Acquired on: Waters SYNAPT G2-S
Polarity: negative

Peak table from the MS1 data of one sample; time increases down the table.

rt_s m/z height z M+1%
278 461.191 1.7e3 - -
278 425.180 1.6e3 - -
278 386.172 1.3e3 - -
278 277.165 8.7e2 - -
278 528.120 7.4e2 - -
278 423.165 7.2e2 - -
278 733.241 6.4e2 - -
278 373.186 2.9e2 - -
282 616.278 1.9e3 - -
282 231.124 1.6e3 - -
282 563.132 6.4e2 - -
282 289.885 6.3e2 - -
287 521.187 1.5e3 - -
287 373.114 1.1e3 - -
287 283.155 9.8e2 - -
287 262.112 8.5e2 - -
287 325.153 8.4e2 - -
287 339.866 3.2e2 - -
290 497.097 1.7e3 - -
290 201.114 1.7e3 - -
290 475.114 1.6e3 - -
290 617.103 1.5e3 - -
290 485.071 1.3e3 - -
294 446.168 1.3e3 - -
294 401.149 3.7e2 - -
294 498.198 3.3e2 - -
294 467.227 3.0e2 - -
294 431.218 2.6e2 - -
294 467.152 2.2e2 - -
298 283.118 1.8e3 - -
298 195.913 9.6e2 - -
298 317.879 3.6e2 - -
298 319.167 2.9e2 - -
302 225.113 1.3e3 - -
302 541.265 1.2e3 - -
302 497.160 9.2e2 - -
302 207.931 4.8e2 - -
302 389.171 3.6e2 - -
302 452.922 3.0e2 - -
302 397.859 2.8e2 - -
